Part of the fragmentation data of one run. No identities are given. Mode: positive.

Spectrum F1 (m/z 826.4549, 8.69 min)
productMz = [97.104, 109.102, 119.052, 133.086, 145.068, 147.048, 167.107, 177.112, 188.105, 189.094, 191.179, 207.104, 233.117, 251.133, 253.216, 254.217, 269.247, 277.219, 283.173, 283.263, 284.262, 297.243, 297.280, 299.061, 309.279, 312.299, 335.187, 359.028, 469.366, 822.734, 823.089, 823.479, 823.957, 824.430, 824.588, 826.452]
relInt = [10, 12, 15, 40, 13, 25, 10, 48, 13, 11, 10, 25, 18, 32, 100, 14, 54, 26, 18, 31, 16, 11, 13, 15, 21, 13, 11, 12, 10, 10, 11, 10, 23, 11, 10, 53]

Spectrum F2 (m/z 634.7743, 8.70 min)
productMz = [89.057, 119.049, 133.086, 147.048, 159.116, 163.079, 167.055, 177.113, 189.162, 207.105, 211.096, 225.053, 239.095, 283.266, 309.279, 311.291, 377.190, 377.239, 395.360, 631.436, 632.457, 634.773]
relInt = [6, 4, 7, 5, 6, 8, 13, 6, 4, 6, 9, 4, 5, 10, 8, 4, 4, 5, 5, 8, 8, 100]

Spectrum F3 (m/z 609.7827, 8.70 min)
productMz = [79.002, 89.059, 109.063, 119.052, 133.085, 145.068, 147.049, 151.110, 163.077, 167.054, 167.110, 168.056, 195.100, 207.101, 209.114, 225.045, 239.094, 255.230, 283.260, 293.169, 311.293, 606.451, 607.453]
relInt = [33, 82, 27, 100, 65, 30, 54, 23, 35, 71, 24, 36, 39, 39, 29, 30, 45, 24, 29, 24, 42, 32, 90]

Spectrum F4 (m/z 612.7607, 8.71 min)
productMz = [75.025, 89.059, 119.054, 125.096, 145.068, 147.046, 149.040, 155.073, 165.056, 167.056, 195.099, 211.097, 253.218, 255.232, 275.163, 281.209, 293.172, 309.279, 331.153, 357.190, 357.216, 411.351, 609.511, 610.439, 610.507, 612.761]
relInt = [5, 7, 6, 9, 7, 8, 6, 5, 6, 14, 10, 6, 5, 12, 6, 6, 9, 5, 5, 6, 7, 6, 8, 7, 9, 100]

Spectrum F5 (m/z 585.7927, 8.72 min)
productMz = [87.042, 89.058, 119.051, 126.097, 133.087, 140.985, 147.046, 156.086, 159.098, 159.120, 161.137, 163.077, 167.056, 199.150, 207.106, 227.197, 233.118, 234.114, 255.213, 285.132, 301.136, 303.164, 305.174, 317.173, 353.332, 395.369, 396.375, 438.291, 441.302]
relInt = [35, 68, 46, 31, 67, 38, 56, 33, 30, 34, 69, 58, 61, 37, 62, 30, 100, 44, 47, 32, 39, 47, 60, 45, 36, 35, 69, 31, 42]

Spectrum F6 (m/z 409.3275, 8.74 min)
productMz = [81.069, 89.058, 95.087, 111.117, 121.063, 142.079, 149.135, 153.090, 175.116, 186.220, 191.178, 214.255, 216.112, 217.159, 228.274, 242.280, 270.311, 296.326, 298.228, 298.345, 299.349, 394.395, 407.283, 409.327]
relInt = [17, 16, 20, 16, 19, 17, 17, 15, 17, 18, 16, 25, 17, 15, 13, 26, 18, 16, 16, 20, 20, 12, 16, 100]

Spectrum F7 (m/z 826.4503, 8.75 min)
productMz = [117.091, 119.050, 133.087, 147.046, 163.076, 175.129, 177.112, 183.103, 189.110, 203.126, 207.105, 225.037, 227.201, 228.202, 241.214, 251.127, 253.217, 269.246, 270.250, 277.216, 281.243, 283.263, 295.260, 297.275, 309.278, 311.292, 359.020, 359.213, 442.319, 657.363, 804.378, 822.573, 823.589, 824.482, 824.586, 826.446]
relInt = [15, 16, 40, 32, 33, 19, 47, 19, 21, 14, 23, 16, 82, 26, 18, 15, 51, 100, 15, 24, 20, 99, 17, 27, 22, 39, 17, 14, 15, 16, 17, 20, 18, 17, 19, 72]

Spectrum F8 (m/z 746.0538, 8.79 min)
productMz = [87.043, 89.058, 133.085, 144.077, 147.047, 163.077, 166.088, 167.055, 175.095, 177.112, 188.102, 189.094, 207.104, 210.117, 221.139, 225.042, 232.129, 239.095, 254.143, 283.174, 299.061, 309.193, 331.172, 391.192, 487.305, 523.268, 551.303, 743.522, 744.345, 744.404, 744.505, 744.546]
relInt = [16, 34, 100, 23, 12, 10, 25, 19, 13, 75, 19, 19, 12, 17, 22, 12, 10, 10, 11, 39, 16, 10, 11, 12, 11, 10, 10, 12, 12, 25, 11, 11]

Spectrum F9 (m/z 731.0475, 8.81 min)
productMz = [87.043, 89.060, 133.085, 144.077, 145.069, 147.047, 149.045, 167.055, 177.111, 188.100, 189.097, 207.103, 221.137, 232.127, 239.095, 241.214, 242.221, 269.246, 283.176, 283.264, 299.061, 328.207, 359.033, 419.222, 431.279, 435.225, 613.347, 657.359, 729.535]
relInt = [13, 35, 100, 23, 12, 17, 14, 12, 74, 13, 14, 19, 31, 13, 22, 28, 11, 33, 27, 17, 20, 14, 10, 11, 10, 11, 16, 14, 15]

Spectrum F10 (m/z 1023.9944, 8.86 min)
productMz = [89.058, 115.075, 119.052, 131.069, 133.085, 144.075, 145.067, 147.048, 159.102, 163.078, 164.081, 166.090, 175.095, 177.113, 188.103, 189.095, 191.075, 207.105, 221.140, 231.137, 233.121, 239.096, 251.130, 277.146, 281.245, 295.162, 299.062, 1021.006, 1021.515, 1022.008, 1023.993]
relInt = [16, 7, 9, 5, 38, 7, 5, 8, 10, 7, 3, 5, 8, 17, 8, 10, 5, 11, 5, 4, 6, 5, 9, 4, 8, 4, 6, 6, 20, 12, 100]

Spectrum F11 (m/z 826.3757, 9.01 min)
productMz = [75.025, 89.059, 115.075, 119.052, 133.085, 144.077, 145.068, 147.047, 149.043, 163.078, 167.056, 177.112, 189.094, 207.104, 239.095, 251.131, 255.232, 283.263, 284.265, 299.060, 300.063, 311.294, 826.376]
relInt = [2, 5, 2, 7, 10, 1, 3, 5, 2, 3, 3, 4, 3, 4, 3, 3, 13, 7, 1, 2, 2, 2, 100]

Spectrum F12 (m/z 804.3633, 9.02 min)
productMz = [89.059, 115.075, 119.052, 133.085, 147.047, 149.044, 159.100, 163.079, 167.054, 177.111, 189.094, 207.104, 225.043, 239.094, 251.131, 283.263, 299.062, 804.362]
relInt = [5, 1, 4, 9, 5, 2, 1, 3, 3, 3, 2, 5, 1, 3, 2, 3, 2, 100]

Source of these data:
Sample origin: Homo sapiens
MS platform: maXis
Clinical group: transplant recipients, chronic illness
Method: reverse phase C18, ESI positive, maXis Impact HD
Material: hand skin swab
Treatment: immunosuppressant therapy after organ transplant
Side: Left
Time: clinic visit
Extract: methanol 100%
Data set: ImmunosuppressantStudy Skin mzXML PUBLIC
